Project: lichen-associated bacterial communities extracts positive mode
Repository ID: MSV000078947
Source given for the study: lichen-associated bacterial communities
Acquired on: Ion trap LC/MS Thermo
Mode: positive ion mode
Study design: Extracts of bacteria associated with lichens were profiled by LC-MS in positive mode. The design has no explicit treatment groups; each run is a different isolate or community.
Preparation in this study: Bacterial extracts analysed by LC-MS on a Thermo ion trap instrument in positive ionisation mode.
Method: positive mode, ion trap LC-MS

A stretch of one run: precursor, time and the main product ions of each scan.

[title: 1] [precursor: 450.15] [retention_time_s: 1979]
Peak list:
197.90[15.1]
246.90[15.0]
250.71[9.3]
339.16[29.1]
357.15[84.0]
362.86[12.5]
363.89[8.0]
374.06[15.8]
394.06[12.5]
398.17[13.1]
403.96[15.1]
408.75[9.8]
414.08[15.1]
421.38[25.7]
429.09[9.8]
430.75[8.6]
431.87[13.9]
450.35[100.0]

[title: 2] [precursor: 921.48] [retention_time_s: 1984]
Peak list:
443.24[8.4]
454.22[23.8]
472.27[100.0]
493.61[27.5]
619.53[21.9]
646.59[9.8]
649.80[9.3]
677.13[11.0]
680.48[10.8]
715.82[13.3]
759.25[17.4]
774.29[10.9]
783.96[6.6]
824.68[7.1]
863.95[5.8]
884.56[15.3]
902.52[7.4]
903.97[31.7]

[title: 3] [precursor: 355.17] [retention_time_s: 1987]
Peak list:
145.12[28.7]
159.11[21.2]
161.04[22.8]
209.08[39.4]
212.97[52.9]
224.93[20.0]
227.06[68.4]
237.12[23.6]
239.10[33.1]
241.24[38.8]
245.03[49.5]
255.39[25.4]
259.00[24.2]
261.12[29.3]
272.87[35.1]
319.16[80.0]
336.68[27.0]
337.31[100.0]

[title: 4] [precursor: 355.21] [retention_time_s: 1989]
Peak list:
145.02[12.1]
156.88[10.2]
159.09[15.4]
183.17[18.3]
184.91[11.1]
199.16[18.2]
213.13[33.2]
221.15[12.3]
223.10[15.3]
227.17[41.5]
237.09[9.9]
241.05[24.9]
245.07[27.1]
255.23[13.0]
273.10[14.7]
295.15[11.3]
319.25[100.0]
337.19[70.2]

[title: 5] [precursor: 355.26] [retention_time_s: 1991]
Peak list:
131.06[15.0]
145.21[11.7]
159.11[14.8]
161.13[11.0]
184.97[19.6]
199.02[23.6]
209.08[39.4]
213.10[46.9]
226.93[39.1]
237.02[10.8]
241.07[19.5]
245.17[30.2]
255.12[24.1]
259.02[13.9]
261.04[20.1]
295.03[17.1]
319.22[71.4]
337.15[100.0]

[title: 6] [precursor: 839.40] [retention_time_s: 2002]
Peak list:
377.14[5.7]
430.20[7.8]
431.17[100.0]
436.04[3.9]
445.11[6.1]
447.80[5.9]
448.41[7.5]
461.78[3.1]
464.52[10.9]
467.77[3.4]
469.61[7.1]
470.82[6.9]
471.54[4.6]
472.17[12.1]
488.78[3.9]
592.11[3.9]
642.61[2.9]
711.09[2.4]

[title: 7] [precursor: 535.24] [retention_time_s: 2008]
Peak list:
285.02[31.8]
299.16[57.8]
304.87[18.8]
359.05[17.6]
367.14[19.4]
378.96[29.9]
408.93[18.8]
422.97[19.3]
437.22[23.6]
454.27[20.5]
461.36[25.0]
474.34[19.7]
479.23[18.4]
491.49[21.0]
498.12[20.4]
516.31[55.7]
517.24[43.2]
535.01[100.0]

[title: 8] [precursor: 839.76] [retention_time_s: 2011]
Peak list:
411.62[30.4]
431.15[87.8]
446.66[53.8]
451.99[29.4]
469.76[48.7]
526.17[33.6]
542.42[37.6]
755.11[22.9]
767.71[22.8]
773.43[32.1]
779.60[24.1]
792.70[100.0]
803.05[23.5]
803.83[31.2]
820.74[55.0]
821.82[24.2]
837.38[36.4]
839.38[62.4]

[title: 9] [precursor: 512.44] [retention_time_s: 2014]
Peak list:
265.18[26.6]
312.86[39.3]
352.29[48.5]
367.21[28.7]
393.08[41.0]
423.29[33.2]
441.11[100.0]
445.56[25.4]
453.16[39.5]
454.30[23.1]
455.32[34.1]
463.19[36.1]
484.14[59.8]
485.08[48.1]
492.77[31.1]
494.06[40.6]
510.65[63.2]
512.55[96.2]

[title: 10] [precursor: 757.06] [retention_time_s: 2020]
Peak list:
458.27[33.4]
559.08[28.4]
566.39[51.6]
567.18[26.0]
581.23[100.0]
604.89[28.7]
608.57[40.6]
631.33[28.9]
648.39[38.1]
671.92[34.3]
689.36[64.5]
699.13[55.1]
706.97[36.5]
713.10[73.7]
714.17[64.4]
727.76[40.8]
738.75[49.5]
739.50[67.5]

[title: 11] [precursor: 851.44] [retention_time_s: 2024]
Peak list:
301.11[45.2]
327.06[16.9]
551.36[100.0]
606.82[17.7]
608.41[32.6]
636.69[21.9]
668.43[16.3]
674.49[16.7]
724.42[14.3]
751.36[27.2]
757.21[33.3]
797.29[15.7]
799.69[18.2]
804.08[20.4]
813.11[28.4]
832.21[40.0]
833.37[14.3]
851.50[26.5]

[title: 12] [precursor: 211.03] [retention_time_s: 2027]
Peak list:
64.74[1.7]
154.86[1.4]
166.93[2.9]
169.14[24.0]
170.12[3.3]
182.93[4.1]
185.09[12.8]
193.14[50.2]
194.08[10.5]
211.10[100.0]

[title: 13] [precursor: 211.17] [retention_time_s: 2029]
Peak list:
69.96[3.5]
85.95[1.9]
101.14[1.0]
128.98[2.4]
138.09[1.2]
166.22[2.1]
169.13[17.1]
182.02[0.8]
182.94[3.5]
185.15[10.1]
193.12[40.6]
194.06[1.5]
211.17[100.0]

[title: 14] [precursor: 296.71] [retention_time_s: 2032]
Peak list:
120.03[24.3]
121.00[12.1]
152.29[23.1]
155.94[17.3]
194.16[19.6]
205.29[15.7]
212.15[28.9]
222.36[20.4]
238.70[13.2]
240.28[19.3]
242.56[11.0]
248.55[10.0]
250.92[22.2]
254.24[15.3]
268.15[100.0]
269.14[17.1]
278.13[15.6]
279.30[28.0]

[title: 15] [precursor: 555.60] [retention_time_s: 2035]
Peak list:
278.11[39.9]
346.10[40.4]
389.35[45.0]
402.20[39.0]
412.33[73.3]
428.16[43.5]
442.21[57.5]
452.46[52.1]
487.04[62.7]
498.64[46.7]
505.02[70.2]
510.59[52.1]
523.69[71.7]
526.92[100.0]
528.00[64.4]
536.79[55.4]
537.48[69.1]
539.79[43.5]

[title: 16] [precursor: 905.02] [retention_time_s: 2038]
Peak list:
314.18[14.3]
427.68[11.7]
546.71[21.0]
583.56[11.2]
668.57[28.2]
679.04[14.4]
721.88[16.2]
752.35[22.3]
789.17[33.6]
820.03[23.2]
836.85[10.5]
847.33[19.7]
858.05[15.6]
873.34[13.9]
886.23[17.7]
887.51[32.0]
903.47[66.7]
904.73[100.0]

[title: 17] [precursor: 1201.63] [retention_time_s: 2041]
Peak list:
640.24[72.5]
815.15[8.2]
824.42[23.5]
997.18[7.6]
1031.32[22.6]
1079.06[19.8]
1123.97[42.3]
1169.31[5.3]
1172.07[6.1]
1183.22[80.6]
1201.68[100.0]

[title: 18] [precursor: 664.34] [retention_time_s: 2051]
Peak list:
253.81[16.3]
281.92[19.6]
385.02[28.2]
462.41[32.7]
487.21[41.5]
488.18[44.6]
499.07[28.5]
521.97[17.9]
524.50[19.5]
526.25[19.2]
527.35[25.0]
528.54[100.0]
534.15[27.1]
618.63[15.9]
633.44[15.2]
635.70[39.0]
646.55[29.5]
664.43[95.4]

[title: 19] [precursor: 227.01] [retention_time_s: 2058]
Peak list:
67.90[12.1]
85.95[23.4]
90.84[7.5]
136.02[12.9]
143.05[7.4]
152.86[29.1]
158.80[73.4]
169.10[27.8]
180.81[33.2]
182.06[22.8]
185.15[22.6]
198.34[12.4]
199.04[30.1]
205.44[13.0]
208.44[14.8]
209.19[100.0]
210.07[10.8]
227.07[14.2]

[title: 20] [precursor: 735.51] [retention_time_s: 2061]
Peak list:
453.50[14.8]
460.72[16.9]
466.11[59.0]
467.33[31.4]
478.40[35.5]
493.34[14.5]
594.59[13.3]
646.19[15.2]
661.05[21.7]
667.18[13.2]
674.59[12.1]
688.77[20.0]
703.59[14.3]
707.85[15.4]
712.19[12.9]
716.41[26.3]
717.24[40.1]
735.54[100.0]

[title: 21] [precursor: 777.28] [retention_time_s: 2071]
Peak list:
398.91[4.4]
401.07[100.0]
439.42[9.1]
443.72[6.1]
506.93[5.0]
521.45[7.8]
586.19[5.9]
595.79[4.3]
639.34[5.0]
690.44[4.8]
708.27[15.9]
719.39[5.3]
722.40[4.6]
732.57[13.8]
738.24[8.2]
745.41[4.2]
748.79[6.8]
759.65[9.4]

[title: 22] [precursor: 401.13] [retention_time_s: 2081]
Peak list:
130.92[17.2]
206.81[3.3]
216.94[5.9]
224.08[1.3]
229.01[7.4]
247.42[5.5]
293.10[100.0]
294.05[14.8]
310.65[4.7]
314.98[36.8]
330.62[1.4]
332.37[10.6]
333.69[10.4]
355.26[3.7]
356.84[2.8]

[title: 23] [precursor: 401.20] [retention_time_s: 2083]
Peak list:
130.84[17.1]
171.17[4.1]
206.94[3.5]
228.99[3.3]
229.81[1.9]
246.38[7.9]
257.37[2.6]
293.05[100.0]
294.00[8.7]
304.97[2.8]
309.02[1.8]
315.02[32.0]
315.94[15.4]
326.27[4.7]
331.46[2.5]
332.92[24.8]
333.73[7.1]
354.90[1.8]

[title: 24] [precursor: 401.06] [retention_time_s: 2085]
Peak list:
130.90[35.4]
148.89[15.7]
207.00[13.9]
214.22[9.1]
227.18[4.7]
247.01[3.7]
293.09[100.0]
294.05[34.1]
315.09[24.1]
315.87[7.9]
322.77[3.2]
326.83[5.3]
329.43[5.5]
330.12[7.0]
331.75[3.0]
333.28[35.3]
351.89[7.4]
355.13[45.7]

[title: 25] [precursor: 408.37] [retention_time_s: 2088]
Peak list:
238.96[6.8]
277.73[1.2]
293.97[2.0]
297.18[1.2]
300.96[1.1]
312.27[1.2]
318.84[1.0]
336.95[11.6]
354.15[72.9]
362.90[2.1]
372.15[100.0]
389.33[6.1]
390.14[31.7]
392.04[1.6]
408.29[1.4]

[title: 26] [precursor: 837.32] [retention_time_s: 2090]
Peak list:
430.25[14.7]
445.86[11.0]
452.02[9.3]
480.67[16.1]
531.37[15.0]
635.47[22.9]
641.49[15.2]
650.17[10.4]
653.56[12.5]
719.47[31.4]
736.44[11.7]
774.19[19.0]
793.40[31.7]
800.66[12.7]
808.65[16.3]
817.96[16.7]
819.18[62.8]
837.18[100.0]

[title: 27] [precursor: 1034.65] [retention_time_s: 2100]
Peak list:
428.00[13.7]
625.27[38.2]
641.91[8.1]
706.61[24.7]
746.48[27.3]
770.01[9.8]
810.51[27.1]
816.72[16.1]
830.50[37.5]
842.94[34.6]
888.28[32.4]
905.39[9.9]
962.47[33.4]
986.22[15.1]
1016.68[12.9]
1034.63[100.0]

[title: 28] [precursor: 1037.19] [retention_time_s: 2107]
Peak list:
378.69[6.4]
429.39[25.6]
501.38[5.3]
669.04[23.9]
766.08[10.5]
866.81[5.5]
895.25[5.0]
918.61[30.1]
978.94[35.8]
994.14[3.4]
1003.28[3.8]
1005.22[24.6]
1019.23[52.4]
1028.75[7.3]
1037.59[100.0]

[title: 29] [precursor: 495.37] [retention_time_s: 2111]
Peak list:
184.59[8.3]
185.35[4.7]
225.04[2.0]
253.08[15.3]
253.98[3.5]
300.99[3.3]
311.06[100.0]
312.17[5.3]
339.92[2.0]
349.08[1.7]
385.83[3.4]
387.18[3.3]
387.95[4.8]
409.28[24.4]
423.07[2.2]
450.19[2.7]
479.48[3.1]
495.17[26.7]

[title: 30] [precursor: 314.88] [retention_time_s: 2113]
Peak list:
158.38[12.5]
176.48[9.2]
193.23[20.9]
213.18[8.5]
225.51[4.9]
256.89[21.7]
259.25[24.6]
272.93[9.7]
278.51[2.9]
296.06[7.0]
297.25[5.2]
299.25[4.7]
302.45[5.6]
315.06[100.0]

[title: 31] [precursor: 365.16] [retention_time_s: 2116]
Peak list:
125.87[58.5]
181.10[17.3]
240.29[10.6]
262.17[100.0]
302.13[75.2]
303.23[43.2]
307.01[66.6]
308.45[15.4]
320.77[29.6]
328.46[12.0]
333.36[10.2]
338.91[15.7]
345.82[12.9]
346.71[34.2]
347.54[35.9]
350.89[14.1]
355.25[16.9]
365.29[100.0]

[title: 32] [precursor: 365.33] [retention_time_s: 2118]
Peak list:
125.82[16.9]
239.15[15.4]
261.97[99.0]
295.90[13.2]
296.73[24.1]
299.17[14.1]
300.04[45.7]
301.30[48.1]
302.53[100.0]
307.10[70.6]
321.09[37.5]
333.83[14.8]
335.47[17.3]
342.59[24.2]
345.98[22.6]
346.95[42.0]
356.28[16.5]
365.35[73.2]

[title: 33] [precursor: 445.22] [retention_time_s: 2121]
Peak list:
287.24[19.1]
294.11[17.8]
303.16[13.9]
333.04[22.8]
337.29[18.8]
342.89[30.4]
345.38[17.3]
360.78[20.8]
384.17[14.7]
387.23[27.4]
388.92[22.2]
391.50[18.6]
400.20[34.8]
401.83[25.3]
426.45[54.8]
427.22[36.0]
443.21[25.0]
445.22[100.0]

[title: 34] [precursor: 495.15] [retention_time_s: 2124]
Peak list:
146.59[3.8]
167.65[2.6]
185.04[36.7]
202.97[21.5]
253.12[9.8]
271.01[33.8]
272.00[4.5]
282.93[4.5]
300.75[10.7]
363.20[3.0]
369.14[34.3]
379.04[71.3]
379.96[5.0]
380.90[9.7]
387.07[100.0]
388.20[7.5]
409.18[3.4]
495.16[49.8]

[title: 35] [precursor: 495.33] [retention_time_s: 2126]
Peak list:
166.54[6.0]
168.88[6.8]
184.69[59.0]
200.87[15.1]
270.18[7.5]
271.07[69.2]
272.07[8.8]
300.99[20.8]
302.19[18.2]
369.05[36.2]
370.28[15.6]
379.07[100.0]
386.52[9.8]
387.14[69.1]
388.15[15.2]
409.24[6.2]
477.27[5.8]
495.36[56.0]

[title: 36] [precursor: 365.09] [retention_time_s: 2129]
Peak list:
125.93[31.2]
261.13[16.5]
262.02[94.2]
267.30[16.6]
278.91[21.3]
281.43[15.9]
290.30[18.1]
298.10[17.0]
299.70[20.3]
301.87[63.4]
302.63[83.3]
304.80[35.6]
307.18[47.5]
337.29[17.8]
346.50[28.5]
347.12[36.4]
350.20[41.5]
365.29[100.0]

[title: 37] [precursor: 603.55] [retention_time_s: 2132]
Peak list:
224.88[18.2]
225.75[11.1]
253.07[31.2]
265.25[9.1]
292.83[14.9]
310.90[6.0]
362.96[58.7]
379.00[42.4]
390.51[5.2]
446.17[15.7]
462.24[12.6]
490.47[5.6]
495.13[15.0]
517.36[10.5]
518.20[18.5]
533.03[11.0]
575.16[15.7]
603.32[100.0]

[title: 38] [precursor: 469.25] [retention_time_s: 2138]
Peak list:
213.01[6.1]
252.99[31.7]
284.06[6.4]
298.14[4.1]
312.19[4.7]
314.98[85.0]
316.12[19.9]
355.23[11.3]
361.00[100.0]
362.25[5.0]
369.01[6.9]
382.77[29.9]
394.34[4.8]
401.30[11.1]
450.40[8.9]
451.16[4.8]
458.76[8.7]
468.97[4.5]

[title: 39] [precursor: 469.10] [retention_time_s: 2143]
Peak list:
136.55[8.6]
149.25[5.9]
219.98[6.7]
228.53[5.1]
252.92[24.8]
302.90[9.8]
315.07[59.8]
352.27[7.3]
353.74[4.4]
358.29[4.5]
360.98[100.0]
367.15[20.8]
383.17[56.6]
398.10[6.9]
416.53[5.3]
440.28[14.7]
450.09[4.7]
469.43[10.6]

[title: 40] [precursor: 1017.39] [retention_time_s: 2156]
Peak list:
780.74[52.7]
903.12[7.7]
932.14[25.6]
945.35[9.4]
946.64[4.5]
958.71[77.6]
971.68[55.3]
985.68[14.5]
1017.61[100.0]

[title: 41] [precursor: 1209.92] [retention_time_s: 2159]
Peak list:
442.86[19.4]
449.68[18.1]
733.31[24.9]
841.55[15.7]
851.23[13.2]
894.11[13.2]
909.24[9.6]
915.41[8.0]
989.54[18.7]
1037.78[14.2]
1069.34[10.7]
1112.01[15.8]
1144.67[29.7]
1145.82[13.8]
1174.10[23.5]
1180.06[16.0]
1191.29[25.3]
1209.68[100.0]

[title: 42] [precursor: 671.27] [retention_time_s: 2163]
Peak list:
268.47[15.1]
354.91[13.1]
439.10[8.9]
467.86[22.0]
515.43[21.7]
527.23[11.4]
538.43[7.7]
554.28[8.8]
586.24[22.0]
602.92[9.4]
608.86[7.2]
613.37[16.7]
639.42[11.9]
640.77[9.8]
642.29[18.3]
652.31[13.2]
653.13[25.9]
671.49[100.0]

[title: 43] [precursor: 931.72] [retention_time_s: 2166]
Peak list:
517.98[43.9]
558.47[52.0]
582.98[46.1]
665.96[44.4]
673.58[38.7]
729.60[36.2]
736.24[77.5]
846.36[35.4]
849.89[38.7]
862.33[44.2]
872.31[78.1]
875.26[85.2]
885.55[46.5]
888.67[85.8]
900.72[53.7]
912.19[64.6]
913.11[86.3]
931.88[100.0]

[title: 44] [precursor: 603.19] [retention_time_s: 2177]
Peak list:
247.25[2.3]
293.17[4.4]
311.24[2.2]
333.12[71.0]
381.09[3.2]
401.07[100.0]
419.11[84.2]
427.45[6.9]
446.21[5.5]
495.13[8.4]
503.30[1.7]
516.89[28.3]
517.60[5.9]
544.33[1.9]
575.12[9.6]
597.67[2.1]
601.67[7.7]
603.33[51.3]

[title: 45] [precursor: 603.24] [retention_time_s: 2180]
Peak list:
253.16[9.2]
264.97[17.5]
306.36[6.3]
333.14[100.0]
333.74[11.7]
341.96[2.4]
378.98[3.1]
401.11[50.1]
402.99[2.8]
419.16[39.6]
487.04[2.4]
495.15[19.6]
517.28[35.6]
554.26[2.4]
559.58[2.8]
567.07[4.1]
584.64[10.8]
603.30[42.1]

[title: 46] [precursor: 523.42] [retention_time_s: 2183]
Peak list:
151.09[11.3]
179.16[11.7]
196.99[15.5]
214.73[10.5]
236.22[12.9]
253.19[22.7]
293.60[8.4]
338.07[8.0]
340.22[14.2]
341.27[9.2]
372.56[12.4]
414.96[8.7]
424.09[13.1]
476.33[15.1]
479.93[12.7]
492.05[14.6]
505.47[19.7]
523.40[100.0]

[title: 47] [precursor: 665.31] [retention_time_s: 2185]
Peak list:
310.01[2.0]
393.06[3.0]
457.32[2.0]
465.17[0.9]
467.10[2.2]
477.02[1.2]
481.17[6.4]
523.70[0.7]
536.65[0.8]
576.48[1.4]
579.29[2.6]
590.59[2.0]
620.04[2.4]
622.10[1.1]
634.71[0.7]
646.57[1.8]
647.46[2.2]
665.51[100.0]

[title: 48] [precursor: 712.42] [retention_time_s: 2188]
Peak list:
294.43[3.0]
299.52[4.1]
380.24[3.7]
414.94[3.8]
437.20[2.9]
442.36[3.9]
455.91[4.8]
460.19[3.0]
489.33[3.3]
540.56[3.4]
554.06[5.0]
571.49[4.0]
599.19[4.8]
643.72[8.7]
669.27[100.0]
693.03[5.4]
694.37[5.6]
712.47[17.3]

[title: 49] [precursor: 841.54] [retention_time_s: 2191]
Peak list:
410.94[8.8]
417.29[7.6]
487.03[9.7]
561.04[7.7]
603.53[9.0]
611.88[5.4]
686.26[7.6]
697.22[7.1]
704.70[7.0]
711.63[6.6]
730.46[10.2]
739.49[9.5]
755.41[19.9]
773.80[13.4]
804.09[15.9]
810.05[5.5]
822.44[5.4]
841.59[100.0]

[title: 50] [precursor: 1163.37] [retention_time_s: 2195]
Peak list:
559.41[17.9]
584.12[100.0]
775.38[38.8]
808.26[70.3]
979.58[38.6]
990.05[41.4]
992.42[19.4]
1023.09[8.8]
1032.02[18.4]
1048.99[46.4]
1113.30[61.1]
1117.56[29.3]
1132.47[22.3]
1163.60[88.8]

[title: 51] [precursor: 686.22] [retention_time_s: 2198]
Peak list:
462.29[3.9]
501.44[3.8]
504.62[4.3]
523.38[7.9]
532.35[4.3]
553.60[6.0]
562.25[12.3]
573.14[4.6]
591.40[5.3]
599.22[5.2]
613.68[6.2]
618.20[6.4]
626.82[4.6]
629.12[5.2]
642.52[19.4]
643.35[100.0]
656.62[3.9]
684.70[9.1]

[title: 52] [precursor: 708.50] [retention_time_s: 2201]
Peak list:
293.24[13.4]
393.40[4.5]
416.25[8.6]
434.26[14.1]
438.22[38.2]
443.91[8.2]
466.16[17.7]
467.31[6.4]
552.23[3.4]
553.07[6.1]
580.24[6.3]
639.96[14.9]
647.58[4.0]
651.74[9.9]
665.40[19.7]
689.53[7.8]
690.65[10.7]
708.38[100.0]

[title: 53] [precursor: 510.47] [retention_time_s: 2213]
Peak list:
180.15[28.5]
239.25[47.5]
253.01[34.4]
256.01[40.1]
307.23[35.6]
313.95[66.6]
329.16[26.8]
372.12[24.7]
412.53[31.3]
424.41[26.5]
451.63[24.4]
464.13[30.8]
467.51[34.3]
481.37[26.5]
492.17[82.6]
493.40[46.8]
507.70[38.0]
510.29[100.0]

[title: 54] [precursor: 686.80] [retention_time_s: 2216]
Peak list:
474.39[2.9]
523.14[3.1]
535.24[4.5]
545.48[4.5]
570.30[4.5]
587.17[8.8]
590.12[3.0]
601.89[2.6]
607.03[2.4]
618.01[6.5]
628.64[2.8]
629.45[5.9]
642.62[11.6]
643.28[100.0]
648.41[2.4]
661.96[2.6]
668.31[2.3]
686.47[16.7]

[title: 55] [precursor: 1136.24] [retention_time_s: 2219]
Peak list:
601.17[12.2]
639.45[29.2]
680.58[7.6]
806.56[13.4]
820.13[15.9]
857.44[32.7]
865.23[42.2]
894.74[27.2]
977.31[32.1]
993.64[32.5]
1015.81[45.2]
1050.38[5.4]
1064.25[40.5]
1072.32[7.0]
1089.14[19.5]
1106.76[7.2]
1117.87[100.0]
1118.71[16.7]

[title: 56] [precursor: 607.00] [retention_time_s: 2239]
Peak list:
224.02[11.8]
260.92[8.0]
381.09[10.7]
403.73[11.9]
425.03[10.9]
446.82[8.6]
473.91[8.4]
498.22[26.1]
508.08[12.4]
515.13[9.7]
522.08[9.9]
548.90[14.4]
555.83[8.9]
570.33[12.5]
578.27[13.2]
587.32[10.1]
589.22[11.4]
607.28[100.0]

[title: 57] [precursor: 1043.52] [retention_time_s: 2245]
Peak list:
538.47[7.6]
571.09[24.7]
615.30[14.8]
723.72[19.4]
759.62[2.8]
819.40[23.7]
823.44[5.0]
918.34[43.6]
931.33[4.5]
971.50[33.2]
991.03[13.1]
997.33[38.4]
1025.32[41.4]
1043.22[100.0]

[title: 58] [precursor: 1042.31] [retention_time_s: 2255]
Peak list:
570.37[12.9]
753.55[26.9]
828.08[21.2]
835.71[100.0]
858.10[7.5]
878.34[29.0]
958.79[23.7]
984.58[18.3]
991.11[5.6]

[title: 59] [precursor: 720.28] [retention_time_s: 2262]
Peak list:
412.98[19.8]
439.06[9.4]
443.90[9.7]
456.07[38.8]
469.49[14.3]
478.14[18.2]
490.75[11.1]
516.05[12.8]
547.44[18.3]
553.35[11.9]
582.41[21.5]
631.18[23.1]
673.35[11.9]
677.16[21.0]
686.85[10.3]
702.08[9.9]
718.74[11.7]
720.54[100.0]

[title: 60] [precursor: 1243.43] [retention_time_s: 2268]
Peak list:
600.40[20.4]
613.33[14.1]
782.41[11.3]
814.52[8.6]
883.96[12.9]
961.30[45.8]
1046.54[14.2]
1108.43[10.2]
1161.54[10.6]
1185.31[21.6]
1191.15[11.0]
1192.67[12.2]
1199.76[7.2]
1207.23[4.4]
1210.95[9.0]
1212.75[18.3]
1225.06[34.8]
1243.27[100.0]

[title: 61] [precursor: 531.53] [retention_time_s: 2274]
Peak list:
188.86[14.0]
313.61[4.6]
319.00[10.2]
349.00[5.0]
356.47[4.7]
382.02[3.8]
392.78[4.7]
414.10[6.3]
414.90[4.3]
463.25[5.3]
469.34[4.1]
472.18[7.1]
489.32[3.4]
502.53[6.2]
503.75[4.9]
513.35[12.4]
514.23[4.9]
531.41[100.0]

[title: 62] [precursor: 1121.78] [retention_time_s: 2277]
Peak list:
460.76[7.6]
645.62[6.5]
679.12[14.1]
707.37[16.5]
758.19[4.8]
777.07[12.0]
778.16[7.1]
851.52[13.1]
865.42[5.3]
877.47[21.5]
889.61[19.1]
927.73[7.3]
931.13[14.3]
989.92[100.0]
1009.27[5.4]
1093.86[4.9]
1098.36[13.8]
1121.64[87.4]

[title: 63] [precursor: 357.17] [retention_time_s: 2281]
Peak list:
133.18[26.1]
146.85[43.6]
172.98[32.2]
194.74[57.8]
201.18[27.8]
203.02[41.2]
207.07[31.5]
210.98[27.7]
215.08[82.7]
221.05[82.9]
229.01[39.5]
234.96[84.7]
243.07[41.1]
247.10[72.6]
257.15[46.9]
275.17[71.0]
321.23[77.9]
339.08[100.0]

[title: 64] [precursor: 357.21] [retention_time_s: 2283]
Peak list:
135.04[19.3]
147.13[21.4]
160.52[33.7]
162.94[33.2]
174.97[20.0]
202.91[29.0]
211.05[33.2]
215.02[29.3]
220.87[67.1]
229.14[30.8]
242.99[30.7]
247.05[41.5]
261.08[65.3]
275.09[32.1]
297.18[20.6]
301.08[16.2]
321.23[30.2]
339.01[100.0]

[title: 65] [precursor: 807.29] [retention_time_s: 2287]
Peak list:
329.00[16.0]
428.52[66.3]
470.74[24.1]
478.59[4.1]
519.99[23.2]
536.54[13.8]
606.39[7.4]
632.50[16.6]
663.51[14.6]
719.16[13.4]
735.28[13.0]
753.14[77.9]
771.46[11.2]
789.57[100.0]
807.47[49.0]

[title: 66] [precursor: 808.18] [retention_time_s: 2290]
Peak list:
396.91[8.2]
415.24[73.6]
426.45[16.9]
427.98[6.0]
430.38[19.8]
431.37[26.7]
432.80[10.3]
452.17[13.4]
454.53[27.8]
455.37[100.0]
631.00[18.2]
677.43[4.6]
728.21[6.9]
769.68[5.5]
772.42[7.3]
779.03[11.5]
789.46[32.6]
790.65[17.1]

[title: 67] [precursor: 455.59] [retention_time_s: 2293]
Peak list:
211.02[8.6]
213.13[7.5]
215.00[8.8]
248.79[7.9]
264.95[6.9]
272.15[6.5]
303.18[6.3]
309.31[7.5]
342.84[8.0]
365.96[7.5]
383.59[8.2]
409.46[35.7]
410.17[7.3]
410.88[6.6]
413.44[17.8]
416.45[8.8]
427.12[19.6]
437.12[100.0]

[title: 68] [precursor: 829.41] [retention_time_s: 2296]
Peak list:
419.18[29.9]
437.18[100.0]
457.94[29.1]
468.96[19.5]
473.22[39.3]
476.73[59.1]
477.60[27.6]
527.41[21.9]
555.21[17.3]
600.24[22.9]
669.24[35.0]
675.01[24.0]
708.14[32.9]
743.42[31.2]
793.55[22.0]
803.55[18.9]
811.42[25.0]
829.77[99.1]

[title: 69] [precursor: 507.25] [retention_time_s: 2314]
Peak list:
256.40[12.6]
365.48[15.9]
420.59[17.8]
430.83[18.1]
447.80[21.5]
451.95[17.2]
453.33[19.0]
467.43[22.6]
471.36[23.7]
473.74[13.3]
476.35[17.9]
478.90[38.5]
489.18[27.4]
490.18[15.0]
502.32[12.7]
503.83[16.6]
505.70[54.7]
507.34[100.0]

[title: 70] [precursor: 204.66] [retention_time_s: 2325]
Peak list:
120.71[2.6]
135.13[8.3]
145.28[8.2]
147.87[2.8]
148.92[100.0]
166.73[4.4]
176.98[7.2]
178.74[2.5]
181.52[6.3]
186.17[10.8]
188.57[21.5]
189.69[18.0]
196.50[1.0]
197.55[18.3]
204.75[8.4]

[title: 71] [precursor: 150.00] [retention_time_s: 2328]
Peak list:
98.03[44.1]
121.08[100.0]
122.04[31.1]

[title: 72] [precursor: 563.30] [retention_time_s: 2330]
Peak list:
185.11[5.6]
252.98[46.3]
271.11[15.7]
278.15[3.5]
283.15[4.6]
369.13[29.4]
369.89[9.0]
378.55[4.0]
379.18[100.0]
380.08[16.2]
402.08[5.3]
409.41[6.2]
455.05[26.8]
456.11[11.0]
477.27[32.4]
478.34[7.8]
535.01[5.0]
563.26[72.7]

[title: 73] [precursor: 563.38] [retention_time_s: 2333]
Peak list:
166.99[4.8]
185.06[13.7]
252.46[2.0]
253.17[15.7]
271.06[12.8]
326.80[6.5]
369.35[4.7]
370.23[5.6]
379.08[100.0]
380.03[21.4]
437.44[4.7]
448.54[3.2]
455.00[28.9]
456.00[3.8]
477.05[10.3]
478.33[10.9]
533.13[5.3]
563.13[38.4]

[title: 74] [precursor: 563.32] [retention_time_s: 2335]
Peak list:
166.65[2.8]
182.95[1.6]
185.16[6.6]
252.83[6.1]
254.08[6.3]
271.00[15.0]
271.88[2.7]
368.54[1.8]
369.20[11.1]
370.29[4.0]
379.14[100.0]
380.22[18.6]
394.69[1.6]
455.07[27.7]
456.09[8.7]
477.05[14.5]
478.27[2.8]
563.27[58.5]
